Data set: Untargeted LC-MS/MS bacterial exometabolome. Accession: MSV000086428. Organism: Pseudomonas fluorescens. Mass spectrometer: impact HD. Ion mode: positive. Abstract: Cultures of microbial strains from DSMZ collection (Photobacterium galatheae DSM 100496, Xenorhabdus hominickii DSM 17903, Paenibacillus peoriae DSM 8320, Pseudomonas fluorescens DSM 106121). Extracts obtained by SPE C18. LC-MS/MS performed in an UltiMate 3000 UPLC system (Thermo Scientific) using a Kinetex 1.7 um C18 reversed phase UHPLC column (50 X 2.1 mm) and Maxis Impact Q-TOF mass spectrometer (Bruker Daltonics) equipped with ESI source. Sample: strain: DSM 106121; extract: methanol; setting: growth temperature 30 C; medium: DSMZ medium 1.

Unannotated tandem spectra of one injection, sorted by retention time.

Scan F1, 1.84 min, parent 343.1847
- DOMINANT (> 20 %): 155.048 127.048 70.014
- INTERMEDIATE (5–20 %): 286.159 211.119 183.120 163.043 129.064 128.051 110.029 104.990 86.049 84.033
- MINOR (≤ 5 %): 189.095 156.049 143.047 120.041 86.013

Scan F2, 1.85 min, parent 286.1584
- DOMINANT (> 20 %): 229.133 183.121 127.049 120.042 110.029 70.014
- INTERMEDIATE (5–20 %): 175.087 156.041 155.048 143.046 129.063 128.032 116.031 115.045 86.049 86.015 84.033 71.017

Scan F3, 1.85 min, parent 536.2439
- DOMINANT (> 20 %): 536.243 492.254
- INTERMEDIATE (5–20 %): 493.256 405.217 386.173 342.179 231.090 223.096 203.093 183.095 181.067 180.048 155.048 153.068 152.048 141.067 136.038 120.041

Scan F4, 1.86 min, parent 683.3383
- DOMINANT (> 20 %): 683.337 528.244 527.243 430.185
- INTERMEDIATE (5–20 %): 681.326 584.267 431.191 424.209 317.128 286.122 268.109 260.104 254.130 155.048 136.039 127.048 70.014
- MINOR (≤ 5 %): 529.246

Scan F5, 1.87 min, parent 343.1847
- DOMINANT (> 20 %): 155.048 127.048 70.014
- INTERMEDIATE (5–20 %): 286.159 183.120 163.043 156.049 129.065 128.051 110.029 86.049 84.034
- MINOR (≤ 5 %): 268.147 211.120 189.095 173.063 120.040 104.991

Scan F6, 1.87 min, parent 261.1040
- DOMINANT (> 20 %): 155.048 154.039 136.039 116.946 107.007 98.931
- INTERMEDIATE (5–20 %): 261.105 197.102 188.079 152.974 134.959 120.042 119.008 113.030 110.030 98.014 91.008 70.013

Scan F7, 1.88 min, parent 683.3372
- DOMINANT (> 20 %): 683.338 528.246 527.243 430.185
- INTERMEDIATE (5–20 %): 681.321 585.273 584.268 424.214 367.186 286.123 268.113 260.105 254.130 155.049 136.039 127.048 70.013
- MINOR (≤ 5 %): 131.046

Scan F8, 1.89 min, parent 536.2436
- DOMINANT (> 20 %): 536.244 492.254
- INTERMEDIATE (5–20 %): 493.255 433.200 405.212 386.172 342.178 312.153 255.125 223.095 203.093 180.047 155.048 141.066 136.039 127.048 120.041 70.013

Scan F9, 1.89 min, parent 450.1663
- DOMINANT (> 20 %): 448.215 360.127 249.078 218.089 155.050 131.044 129.064 127.049 120.041 114.014
- INTERMEDIATE (5–20 %): 261.106 244.108 221.078 171.047 156.046 136.037 110.029 86.013

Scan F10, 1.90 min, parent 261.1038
- DOMINANT (> 20 %): 155.048 154.041 136.039 116.946 107.007 98.931
- INTERMEDIATE (5–20 %): 261.104 233.106 197.102 188.078 152.974 137.040 134.960 120.042 119.009 113.030 108.010 70.014

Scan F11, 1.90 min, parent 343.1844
- DOMINANT (> 20 %): 155.048 127.049 70.014
- INTERMEDIATE (5–20 %): 286.160 189.094 183.120 163.043 156.049 129.064 128.053 110.030 104.990 86.050
- MINOR (≤ 5 %): 211.120 175.091 128.033 120.042 84.034

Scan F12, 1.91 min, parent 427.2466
- DOMINANT (> 20 %): 427.247 330.188 211.119 183.121 129.065 70.013
- INTERMEDIATE (5–20 %): 331.192 312.177 308.182 260.103 233.126 195.085 184.124 167.086 155.048 127.048 126.017 86.049

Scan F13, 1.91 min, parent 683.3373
- DOMINANT (> 20 %): 683.339 528.245 527.244 430.185
- INTERMEDIATE (5–20 %): 585.269 584.267 431.190 424.210 286.121 268.110 260.106 155.048 127.048 70.014
- MINOR (≤ 5 %): 681.321 529.250 254.129 136.039

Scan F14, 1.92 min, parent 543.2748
- DOMINANT (> 20 %): 543.279 541.302 540.296 431.189 430.187 317.130 261.105 260.104 227.117 171.045 155.048 127.048
- INTERMEDIATE (5–20 %): 283.087 242.093 199.117 189.058 185.064 70.013

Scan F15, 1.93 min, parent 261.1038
- DOMINANT (> 20 %): 155.048 154.040 136.039 107.007 98.931
- INTERMEDIATE (5–20 %): 261.104 188.080 170.037 152.974 147.010 134.960 120.042 119.010 116.945 113.030 108.010 98.016 70.014

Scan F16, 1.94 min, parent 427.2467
- DOMINANT (> 20 %): 427.248 330.188 233.126 211.119 183.121 70.014
- INTERMEDIATE (5–20 %): 331.192 312.177 308.180 195.085 184.123 167.087 155.048 129.065 127.048 126.017 98.016 86.050

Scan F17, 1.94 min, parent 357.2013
- DOMINANT (> 20 %): 335.079 260.141 243.113 242.129 226.096 198.097 197.102 132.065 115.046 86.049 70.014
- INTERMEDIATE (5–20 %): 317.067 244.112 129.027 127.050 110.030 101.028 83.997

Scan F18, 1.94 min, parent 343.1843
- DOMINANT (> 20 %): 155.048 127.048 70.014
- INTERMEDIATE (5–20 %): 286.160 183.119 156.047 129.064 128.052 120.040 110.030 104.991 86.049 84.033
- MINOR (≤ 5 %): 211.119 189.095 163.041 139.049 83.998

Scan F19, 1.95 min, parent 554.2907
- DOMINANT (> 20 %): 554.291 301.134 244.108 226.094 155.048 127.048
- INTERMEDIATE (5–20 %): 479.257 311.155 302.139 254.130 245.110 236.116 226.132 169.103 169.066 156.051 141.066 70.014

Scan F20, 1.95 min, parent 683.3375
- DOMINANT (> 20 %): 683.340 528.247 527.243 430.186
- INTERMEDIATE (5–20 %): 585.272 584.266 424.212 325.135 286.123 268.111 260.103 155.047 136.040 127.049 70.014
- MINOR (≤ 5 %): 529.243 431.189 254.131

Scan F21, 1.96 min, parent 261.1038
- DOMINANT (> 20 %): 155.048 154.040 136.039 107.007
- INTERMEDIATE (5–20 %): 261.103 188.078 170.038 153.033 152.973 147.009 134.960 120.041 119.009 116.946 113.030 98.931 98.016 70.014

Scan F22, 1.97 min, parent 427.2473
- DOMINANT (> 20 %): 427.248 330.189 233.127 211.118 183.120 70.014
- INTERMEDIATE (5–20 %): 331.192 312.179 212.122 195.087 184.124 167.086 155.049 129.064 127.048 126.017 98.016 86.049

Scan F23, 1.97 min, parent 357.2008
- DOMINANT (> 20 %): 335.079 243.114 242.129 226.094 198.097 197.102 132.064 115.046 86.049 83.997 70.014
- INTERMEDIATE (5–20 %): 317.066 260.140 155.050 129.065 110.029 101.027 83.013

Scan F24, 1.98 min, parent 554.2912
- DOMINANT (> 20 %): 554.292 301.135 244.108 226.095 155.048 127.048
- INTERMEDIATE (5–20 %): 479.257 311.156 302.139 254.129 245.110 236.117 226.131 169.103 169.066 156.051 141.066 70.014

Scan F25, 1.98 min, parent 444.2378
- DOMINANT (> 20 %): 244.108 173.098 147.042
- INTERMEDIATE (5–20 %): 329.166 245.112 227.080 197.101 183.122 171.045 169.102 155.049 130.013 129.065 127.048 86.049 70.014
- MINOR (≤ 5 %): 114.015 86.013

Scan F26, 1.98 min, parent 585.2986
- DOMINANT (> 20 %): 585.298 541.306 189.059
- INTERMEDIATE (5–20 %): 542.312 308.191 223.095 155.048 129.065 127.048
- MINOR (≤ 5 %): 453.164 352.185 284.118 266.171 244.106 190.064 183.095 180.048 70.014

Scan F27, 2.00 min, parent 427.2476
- DOMINANT (> 20 %): 427.248 330.190 233.127 211.119 183.120 70.014
- INTERMEDIATE (5–20 %): 314.157 312.179 217.094 215.114 195.086 184.124 167.087 155.048 129.064 126.016 98.017 86.049

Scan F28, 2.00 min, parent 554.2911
- DOMINANT (> 20 %): 554.291 301.135 244.108 226.095 155.048 127.048
- INTERMEDIATE (5–20 %): 479.257 311.157 302.138 254.130 245.110 236.118 226.132 198.097 169.102 169.066 156.051 70.014

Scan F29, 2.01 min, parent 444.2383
- DOMINANT (> 20 %): 244.108 173.099 147.042
- INTERMEDIATE (5–20 %): 245.111 227.079 197.102 169.103 155.048 130.013 129.064 86.049 70.014
- MINOR (≤ 5 %): 183.120 171.046 131.044 127.049 115.045 83.998

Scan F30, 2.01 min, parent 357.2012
- DOMINANT (> 20 %): 335.078 317.069 243.113 242.128 198.095 197.100 115.046 70.014
- INTERMEDIATE (5–20 %): 226.095 132.066 129.064 120.041 110.031 101.027 98.930 86.048 84.033 83.998
